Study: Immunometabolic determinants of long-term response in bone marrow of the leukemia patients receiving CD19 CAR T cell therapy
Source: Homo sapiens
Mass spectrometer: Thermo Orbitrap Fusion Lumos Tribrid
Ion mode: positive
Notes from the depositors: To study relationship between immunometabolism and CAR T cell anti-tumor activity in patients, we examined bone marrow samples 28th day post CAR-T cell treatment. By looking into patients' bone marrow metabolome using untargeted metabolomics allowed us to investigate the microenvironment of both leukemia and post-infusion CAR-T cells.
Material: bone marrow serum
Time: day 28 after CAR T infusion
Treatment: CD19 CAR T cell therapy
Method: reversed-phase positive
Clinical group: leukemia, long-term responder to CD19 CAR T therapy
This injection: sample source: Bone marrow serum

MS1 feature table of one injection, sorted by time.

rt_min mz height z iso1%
0.98 327.0517 3.6e6 - -
0.98 949.3076 3.6e6 2 79
0.98 133.0971 3.4e6 - -
0.98 1048.1245 3.1e6 - -
0.98 1025.4620 2.9e6 - -
0.98 1093.4498 2.8e6 - -
0.98 1126.7608 2.8e6 - -
0.98 599.0014 2.7e6 - -
0.98 1020.1375 2.6e6 - -
0.98 752.9133 2.2e6 - -
0.98 643.9248 2.1e6 - -
0.98 652.9731 2.0e6 - -
0.98 929.4885 1.9e6 - -
0.98 1156.1114 1.8e6 - -
0.98 1213.2688 1.7e6 - -
0.98 1020.4710 1.7e6 - -
0.98 1133.4485 1.7e6 - -
0.98 1320.0744 1.6e6 - -
0.98 1252.0851 1.5e6 - -
0.98 1416.7274 1.5e6 - -
0.98 609.9307 1.4e6 - -
0.98 1274.7482 1.4e6 - -
0.98 757.8511 1.4e6 - -
0.98 1088.4594 1.4e6 - -
0.98 1098.7740 1.4e6 - -
0.98 779.8997 1.4e6 - -
0.98 1121.4358 1.3e6 - -
0.98 1269.4243 1.2e6 - -
0.98 261.1310 1.1e6 - -
0.98 856.9347 1.0e6 - -
0.98 1099.1083 1.0e6 - -
0.98 472.9020 1.0e6 - -
0.98 1116.7785 1.0e6 - -
0.98 689.8635 9.3e5 - -
0.98 381.0234 9.3e5 - -
0.98 1450.7213 9.2e5 - -
0.98 884.1633 9.1e5 - -
0.98 1092.8487 8.5e5 - -
0.98 825.8387 8.3e5 - -
0.98 855.3138 8.2e5 - -
0.99 155.0791 5.2e6 - -
0.99 1084.7808 5.1e6 1 35
0.99 1009.3080 5.1e6 - -
0.99 1212.7669 4.9e6 1 25
0.99 1043.3013 4.3e6 2 101
0.99 1077.2952 4.0e6 - -
0.99 915.3139 3.9e6 - -
0.99 643.3647 3.6e6 2 71
0.99 1186.7607 3.4e6 1 35
0.99 1017.2950 3.2e6 - -
0.99 1088.1247 3.2e6 - -
0.99 983.3017 3.0e6 2 81
0.99 1116.1126 3.0e6 - -
0.99 1280.7537 2.9e6 - -
0.99 1145.2820 2.9e6 - -
0.99 1065.4620 2.8e6 - -
0.99 952.1505 2.7e6 - -
0.99 1220.7558 2.7e6 - -
0.99 178.2906 2.7e6 - -
0.99 956.7931 2.6e6 - -
0.99 173.0785 2.4e6 - -
0.99 1179.2753 2.3e6 2 85
0.99 1382.7353 2.3e6 - -
0.99 734.9763 2.2e6 - -
0.99 684.9261 2.2e6 - -
0.99 820.9007 2.1e6 - -
0.99 1051.2880 2.1e6 - -
0.99 1119.2753 2.1e6 - -
0.99 1025.7918 1.9e6 - -
0.99 997.4749 1.9e6 - -
0.99 584.9857 1.8e6 - -
0.99 922.8823 1.7e6 - -
0.99 1138.7740 1.7e6 3 117
0.99 888.8881 1.7e6 - -
0.99 870.9505 1.7e6 - -
0.99 1048.4598 1.7e6 - -
0.99 1206.7600 1.6e6 - -
0.99 1184.4325 1.5e6 - -
0.99 1247.2630 1.5e6 - -
0.99 881.8795 1.5e6 - -
0.99 934.8124 1.4e6 - -
0.99 1201.4355 1.4e6 - -
0.99 1161.4362 1.4e6 - -
0.99 813.8928 1.4e6 - -
0.99 1071.4540 1.3e6 - -
0.99 100.7583 1.2e6 - -
0.99 1003.1337 1.2e6 - -
0.99 1134.1181 1.2e6 - -
0.99 1390.7213 1.2e6 - -
0.99 1076.4453 1.2e6 - -
0.99 794.8943 1.2e6 - -
0.99 1424.7175 1.1e6 - -
0.99 1094.1180 1.1e6 - -
0.99 1026.1296 1.1e6 - -
0.99 115.0866 1.1e6 - -
0.99 923.3012 1.0e6 - -
0.99 1160.7535 9.2e5 - -
0.99 259.0642 9.0e5 - -
0.99 1212.0846 8.9e5 - -
0.99 270.9779 8.6e5 - -
0.99 1166.7599 8.3e5 - -
0.99 927.8181 7.9e5 - -
0.99 574.8757 5.0e6 - -
0.99 779.3395 4.8e6 2 71
0.99 820.8184 4.7e6 - -
0.99 1058.7737 4.5e6 - -
0.99 1152.7679 4.4e6 - -
0.99 847.3265 4.4e6 2 76
0.99 1118.7733 4.4e6 1 31
0.99 813.3331 4.3e6 1 22
0.99 752.8312 4.1e6 - -
0.99 601.3844 4.1e6 2 66
0.99 881.3202 3.9e6 - -
0.99 684.8437 3.9e6 - -
0.99 711.3522 3.8e6 2 89
0.99 888.8053 3.5e6 1 38
0.99 677.3586 3.3e6 2 107
0.99 616.8566 2.9e6 - -
0.99 1002.7998 2.7e6 - -
0.99 217.1048 2.7e6 - -
0.99 1254.7487 2.6e6 - -
0.99 980.1373 2.5e6 - -
0.99 1348.7415 2.4e6 - -
0.99 802.9635 2.3e6 - -
0.99 1288.7417 2.3e6 - -
0.99 1093.7804 2.2e6 - -
0.99 1085.2822 2.1e6 2 88
0.99 532.8952 2.0e6 - -
0.99 463.0266 2.0e6 - -
0.99 1092.7668 2.0e6 - -
0.99 1322.7361 1.8e6 - -
0.99 1024.7799 1.6e6 - -
0.99 1281.2580 1.6e6 - -
0.99 787.3268 1.4e6 - -
0.99 975.1470 1.4e6 - -
0.99 821.3202 1.4e6 - -
0.99 1221.2558 1.4e6 - -
0.99 575.3774 1.4e6 - -
0.99 1161.7669 1.4e6 - -
0.99 856.8113 1.3e6 - -
0.99 1187.2629 1.3e6 2 91
0.99 1356.7276 1.2e6 - -
1.00 310.9131 4.7e6 - -
1.00 1071.7812 4.0e6 - -
1.00 257.1625 1.5e6 - -
1.00 135.0029 1.1e6 - -
1.00 530.8494 9.3e5 - -
1.01 794.8156 5.1e6 - -
1.01 197.1009 4.9e6 - -
1.01 726.8281 4.8e6 - -
1.01 734.8142 4.5e6 - -
1.01 862.8025 4.1e6 - -
1.01 802.8016 3.9e6 - -
1.01 870.7892 3.4e6 - -
1.01 930.7896 2.7e6 - -
1.01 336.0156 1.5e6 - -
1.01 106.9505 1.1e6 - -
1.02 200.0406 5.6e6 - -
1.02 120.0032 5.1e6 - -
1.02 188.1394 4.1e6 - -
1.02 178.0588 3.7e6 - -
1.02 393.0834 2.7e6 1 29
1.02 174.1238 2.5e6 - -
1.02 195.0992 1.3e6 - -
1.02 110.0712 1.3e6 - -
1.02 185.0422 1.1e6 - -
1.03 177.0247 4.6e6 - -
1.03 207.0142 3.9e6 - -
1.03 219.0265 3.5e6 - -
1.03 155.0427 2.3e6 - -
1.03 170.0923 1.3e6 - -
1.04 254.8237 4.5e6 - -
1.04 151.0478 4.5e6 - -
1.04 152.0318 3.2e6 - -
1.04 258.8177 2.6e6 - -
1.04 424.8721 2.4e6 - -
1.04 314.7795 2.3e6 - -
1.04 482.8307 2.3e6 - -
1.04 169.9857 2.2e6 - -
1.04 196.8650 2.1e6 - -
1.04 198.8620 2.0e6 - -
1.04 316.7766 1.5e6 - -
1.04 185.0324 1.2e6 - -
1.04 542.7865 1.2e6 - -
1.04 426.8689 9.6e5 - -
1.04 138.9063 7.9e5 - -
1.05 132.0654 1.5e6 - -
1.05 143.9880 1.4e6 - -
1.05 142.0474 1.4e6 - -
1.05 496.8394 9.5e5 - -
1.06 120.0654 5.6e6 - -
1.06 227.1250 2.0e6 - -
1.06 376.9280 2.0e6 - -
1.06 192.0241 1.8e6 - -
1.06 214.0059 1.6e6 - -
1.06 170.0421 1.5e6 - -
1.06 494.8423 1.4e6 - -
1.06 271.9646 1.1e6 - -
1.06 153.1272 9.3e5 - -
1.07 136.0479 5.2e6 - -
1.07 318.9695 2.9e6 1 10
1.07 325.1124 2.8e6 1 14
1.07 198.0847 2.8e6 - -
1.07 176.1028 2.7e6 - -
1.07 144.1017 2.3e6 - -
1.07 159.0763 2.1e6 - -
1.07 378.9250 1.8e6 1 8
1.07 127.0388 1.7e6 1 6
1.07 501.0296 1.2e6 - -
1.07 316.1111 9.9e5 - -
1.07 220.0667 9.5e5 - -
1.07 427.0322 9.0e5 - -
1.08 261.0109 5.2e6 1 7
1.08 145.0494 1.9e6 1 9
1.08 499.0326 1.8e6 - -
1.08 198.0970 1.7e6 - -
1.08 441.0740 1.6e6 1 14
1.08 338.0502 1.4e6 - -
1.08 405.0501 9.6e5 - -
1.10 140.0680 4.7e6 - -
1.10 182.0786 1.1e6 - -
1.11 203.1500 1.7e6 1 10
1.11 249.1557 9.1e5 - -
1.12 365.1052 1.0e6 1 19
1.13 268.2455 1.3e6 - -
1.13 181.0084 1.1e6 - -
1.13 173.0420 9.6e5 - -
1.14 355.0699 5.2e6 1 28
1.14 276.1189 2.8e6 1 10
1.14 298.1011 1.3e6 1 12
1.14 115.0367 7.8e5 - -
1.15 160.0345 2.8e6 - -
1.16 143.0816 1.6e6 - -
1.16 132.1018 1.1e6 - -
1.18 339.9961 8.9e5 - -
1.18 341.9939 8.8e5 - -
1.19 246.0907 1.9e6 1 9
1.19 296.0468 1.3e6 - -
1.19 365.1054 1.1e6 - -
1.20 119.0159 1.3e6 - -
1.21 175.1078 1.9e6 - -
1.22 229.1184 2.3e6 - -
1.22 166.0839 1.4e6 - -
1.22 153.1274 8.7e5 - -
1.22 180.0067 8.5e5 - -
1.24 139.9822 3.4e6 - -
1.24 223.0637 1.4e6 - -
1.24 297.0826 9.1e5 - -
1.25 146.0809 4.6e6 1 5
1.25 116.9661 1.1e6 - -
1.25 130.0499 1.1e6 - -
1.27 125.9862 7.7e5 - -
1.28 130.0498 1.4e6 - -
1.29 217.1047 1.5e6 1 10
1.29 147.0763 1.3e6 1 8
1.29 172.9770 1.2e6 - -
1.29 128.9507 9.6e5 - -
1.30 154.9818 1.9e6 - -
1.30 144.9974 1.8e6 - -
1.30 172.9924 1.7e6 - -
1.30 196.0084 1.1e6 - -
1.30 125.9866 9.7e5 - -
1.31 168.0134 3.1e6 1 4
1.31 160.1332 3.0e6 - -
1.31 145.0495 8.3e5 - -
1.32 130.9817 2.4e6 - -
1.32 166.0838 1.9e6 - -
1.32 116.9661 1.6e6 - -
1.33 153.9978 3.9e6 - -
1.33 155.9937 8.4e5 - -
1.35 317.2117 1.1e6 - -
1.35 482.2859 1.1e6 - -
1.36 170.1003 4.5e6 1 7
1.36 116.9662 1.7e6 - -
1.36 460.3041 1.2e6 1 29
1.36 335.1749 1.2e6 - -
1.36 420.3117 1.2e6 - -
1.37 438.3221 2.5e6 1 21
1.37 430.2719 1.3e6 1 27
1.37 414.3421 9.3e5 - -
1.38 162.0501 8.7e5 - -
1.39 140.0682 1.5e6 - -
1.40 217.0683 1.8e6 - -
1.40 203.1390 1.2e6 - -
1.41 137.9868 1.0e6 - -
1.42 153.9978 4.2e6 1 3
1.42 186.1125 2.1e6 1 9
1.42 130.9817 2.0e6 - -
1.42 219.0977 1.3e6 - -
1.42 189.0734 9.7e5 - -
1.43 267.0588 4.0e6 1 9
1.43 245.0769 2.5e6 1 11
1.43 209.0557 1.2e6 1 9
1.43 189.1234 1.2e6 - -
1.43 158.0028 1.2e6 - -
1.44 148.0968 3.9e6 1 6
1.44 141.9586 2.9e6 1 4
1.44 373.0985 2.8e6 - -
1.44 140.9662 1.2e6 - -
1.44 158.9767 1.2e6 - -
1.44 128.9507 1.1e6 - -
1.44 152.0682 9.4e5 - -
1.45 158.9613 5.0e6 1 3
1.45 192.1594 2.2e6 1 9
1.45 113.9636 1.5e6 - -
1.45 125.9864 1.3e6 - -
1.45 181.9928 9.9e5 - -
1.46 186.9563 1.3e6 - -
1.46 138.9859 1.1e6 - -
1.47 116.9662 3.9e6 - -
1.47 137.9868 1.3e6 - -
1.47 269.0745 8.3e5 - -
1.48 434.9680 1.1e6 - -
1.48 267.9527 1.1e6 - -
1.48 268.9798 9.7e5 - -
1.48 145.0495 9.0e5 - -
1.49 337.0641 5.4e6 - -
1.49 266.9840 3.9e6 - -
1.49 191.0176 3.9e6 - -
1.49 194.6188 3.5e6 - -
1.49 388.2304 2.8e6 1 19
1.49 170.0325 2.3e6 - -
1.49 398.9913 2.1e6 - -
1.49 390.9832 1.9e6 - -
1.49 375.0108 1.3e6 - -
1.49 359.0460 1.2e6 - -
1.49 389.9755 9.8e5 - -
1.49 268.9605 7.8e5 - -
1.49 152.0091 7.7e5 - -
1.50 393.0160 4.1e6 1 17
1.50 104.0528 3.3e6 - -
1.50 229.1549 2.9e6 1 12
1.50 677.2373 2.8e6 - -
1.50 138.0427 2.4e6 - -
1.50 185.0306 2.3e6 - -
1.50 561.0441 1.6e6 - -
1.50 282.1198 1.5e6 - -
1.50 166.0724 1.5e6 - -
1.50 494.9756 1.2e6 - -
1.50 413.0222 1.2e6 - -
1.50 288.1896 1.1e6 - -
1.50 270.1788 1.1e6 - -
1.50 357.9844 9.5e5 - -
1.50 339.0051 9.4e5 - -
1.50 172.0402 9.3e5 - -
1.50 119.0352 9.2e5 - -
1.50 414.9978 7.7e5 - -
1.51 158.1539 1.9e6 - -
1.51 174.9915 9.1e5 - -
1.52 242.9980 4.7e6 - -
1.52 233.9823 3.1e6 - -
1.52 313.0240 2.1e6 - -
1.52 314.0232 1.9e6 - -
1.52 205.0287 1.8e6 - -
1.52 135.0029 1.5e6 - -
1.52 244.9939 1.5e6 - -
1.52 140.9869 1.0e6 - -
1.52 215.0030 8.3e5 - -
1.52 141.9586 3.2e6 - -
1.52 113.9636 2.2e6 - -
1.52 142.9818 2.1e6 - -
1.52 128.9507 2.0e6 - -
1.52 188.9874 1.8e6 - -
1.52 270.9928 1.6e6 - -
1.52 130.9663 1.0e6 - -
1.52 184.9925 9.9e5 - -
1.52 168.9814 9.5e5 - -
1.52 337.0011 7.9e5 - -
1.53 173.0785 8.2e5 - -
1.53 198.9717 7.9e5 - -
1.55 340.0025 1.1e6 - -
1.55 421.0397 7.8e5 - -
1.56 349.0183 8.1e5 1 16
1.57 118.0862 1.6e6 - -
1.57 295.9766 1.2e6 - -
1.58 137.9868 1.9e6 - -
1.58 187.0714 8.3e5 - -
1.59 574.2940 2.3e6 1 29
1.59 140.9820 1.4e6 - -
1.59 241.0234 1.0e6 - -
1.59 131.0308 8.9e5 - -
1.59 141.0151 8.6e5 - -
1.60 132.0370 1.0e6 - -
1.61 437.0282 3.1e6 1 19
1.61 229.1548 3.0e6 1 10
1.61 523.9829 2.9e6 - -
1.61 523.7323 2.8e6 2 63
1.61 446.0231 1.9e6 1 34
1.61 541.7423 1.7e6 - -
1.61 433.5953 1.1e6 - -
1.61 179.0489 1.1e6 - -
1.61 197.0594 1.1e6 - -
1.61 509.8522 1.0e6 - -
1.61 129.0182 8.3e5 - -
1.61 524.4841 8.1e5 - -
1.61 510.0528 7.9e5 - -
1.62 433.0031 2.0e6 - -
1.62 210.0608 1.6e6 1 8
1.62 441.9980 1.2e6 1 34
1.62 247.0076 1.1e6 - -
